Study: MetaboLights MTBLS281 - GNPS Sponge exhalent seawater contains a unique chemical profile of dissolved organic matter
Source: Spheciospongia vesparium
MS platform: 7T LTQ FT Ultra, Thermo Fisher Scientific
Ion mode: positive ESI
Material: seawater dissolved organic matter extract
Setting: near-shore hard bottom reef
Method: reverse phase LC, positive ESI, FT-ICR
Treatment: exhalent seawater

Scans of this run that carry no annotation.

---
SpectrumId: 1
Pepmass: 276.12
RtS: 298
ms2:
  - [258.1522, 1000]
  - [259.1668, 364]
  - [232.0616, 327]
  - [229.9940, 229]
  - [240.2903, 182]
  - [216.1355, 163]
  - [261.0948, 135]
  - [248.1979, 127]
  - [231.1898, 109]
  - [240.9595, 107]
  - [212.1418, 99]
  - [186.8674, 72]
  - [202.0770, 68]
  - [246.2556, 67]

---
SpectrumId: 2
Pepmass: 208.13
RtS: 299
ms2:
  - [130.9122, 1000]
  - [148.9255, 501]
  - [190.0304, 336]
  - [102.9476, 134]
  - [190.9649, 85]
  - [180.1504, 71]
  - [166.1104, 40]
  - [199.0268, 40]
  - [152.1702, 29]
  - [164.1119, 27]
  - [107.0552, 27]
  - [148.0444, 23]
  - [137.9998, 23]
  - [163.0208, 22]

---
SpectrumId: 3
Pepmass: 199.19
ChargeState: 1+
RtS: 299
ms2:
  - [180.9911, 1000]
  - [157.9107, 311]
  - [182.0717, 219]
  - [163.0517, 157]
  - [171.0430, 151]
  - [153.0525, 128]
  - [139.1394, 83]
  - [82.9981, 83]
  - [83.9609, 70]
  - [154.8906, 66]
  - [96.9250, 65]
  - [143.1216, 60]
  - [98.0342, 56]
  - [111.1238, 56]

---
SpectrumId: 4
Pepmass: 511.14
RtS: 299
ms2:
  - [493.0054, 1000]
  - [475.0226, 258]
  - [494.0179, 229]
  - [492.1628, 135]
  - [467.0580, 122]
  - [465.0619, 114]
  - [449.0465, 96]
  - [478.9460, 54]
  - [447.0054, 51]
  - [413.2061, 45]
  - [488.9178, 43]
  - [422.2140, 41]
  - [466.4639, 39]
  - [501.9692, 38]

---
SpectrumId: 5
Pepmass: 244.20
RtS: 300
ms2:
  - [227.0240, 1000]
  - [226.0502, 859]
  - [215.9762, 328]
  - [197.9968, 145]
  - [200.1755, 108]
  - [208.1420, 94]
  - [131.9911, 73]
  - [199.0176, 70]
  - [212.1216, 48]
  - [202.1417, 47]
  - [184.2101, 44]
  - [168.0265, 43]
  - [217.1004, 42]
  - [156.1154, 38]

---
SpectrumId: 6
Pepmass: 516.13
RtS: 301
ms2:
  - [498.0986, 1000]
  - [498.9960, 621]
  - [481.0071, 425]
  - [472.2390, 163]
  - [497.5825, 156]
  - [480.1190, 153]
  - [463.0028, 115]
  - [471.0208, 92]
  - [470.1778, 91]
  - [497.0368, 73]
  - [473.2668, 70]
  - [454.0305, 62]
  - [444.9681, 60]
  - [485.5275, 48]

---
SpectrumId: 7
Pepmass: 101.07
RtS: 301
ms2:
  - [82.9402, 1000]
  - [73.9704, 611]
  - [84.0112, 275]
  - [54.9526, 130]
  - [72.9851, 130]
  - [72.0494, 83]
  - [55.9354, 73]
  - [86.0173, 40]
  - [70.9262, 20]

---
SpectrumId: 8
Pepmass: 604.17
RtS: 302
ms2:
  - [585.9275, 1000]
  - [568.9369, 320]
  - [587.0408, 297]
  - [560.2403, 202]
  - [585.0939, 191]
  - [568.1460, 182]
  - [522.4811, 128]
  - [550.8604, 116]
  - [542.0268, 90]
  - [515.0405, 82]
  - [549.9713, 81]
  - [559.0299, 75]
  - [533.3692, 68]
  - [574.1657, 52]

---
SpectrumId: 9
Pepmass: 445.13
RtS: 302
ms2:
  - [427.0500, 1000]
  - [426.1639, 373]
  - [428.0495, 344]
  - [409.0005, 235]
  - [401.1739, 98]
  - [409.9425, 98]
  - [400.1862, 95]
  - [399.2144, 80]
  - [383.2029, 70]
  - [384.9930, 50]
  - [391.0283, 50]
  - [382.0609, 48]
  - [384.2515, 47]
  - [407.9809, 38]

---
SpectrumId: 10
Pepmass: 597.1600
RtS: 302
ms2:
  - [579.1059, 1000]
  - [580.2117, 291]
  - [578.3038, 283]
  - [553.2009, 219]
  - [561.0521, 186]
  - [551.9794, 75]
  - [572.7189, 63]
  - [560.2507, 54]
  - [538.0823, 54]
  - [551.2513, 54]
  - [516.9702, 53]
  - [561.8857, 45]
  - [508.0860, 45]
  - [584.9512, 44]

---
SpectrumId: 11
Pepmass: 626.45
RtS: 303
ms2:
  - [608.0474, 1000]
  - [609.0507, 378]
  - [582.1614, 149]
  - [591.1521, 113]
  - [590.4096, 66]
  - [366.2863, 55]
  - [589.8863, 50]
  - [573.2632, 47]
  - [565.1511, 45]
  - [579.7846, 39]
  - [564.2981, 39]
  - [583.2422, 38]
  - [598.2196, 34]
  - [599.7114, 34]

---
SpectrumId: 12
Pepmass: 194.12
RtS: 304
ms2:
  - [148.0132, 1000]
  - [176.0244, 225]
  - [152.9087, 65]
  - [148.9170, 55]
  - [177.1022, 35]
  - [137.9384, 28]
  - [166.0692, 25]
  - [151.9491, 24]
  - [135.1182, 15]
  - [167.1651, 11]
  - [150.0305, 11]
  - [178.8099, 11]
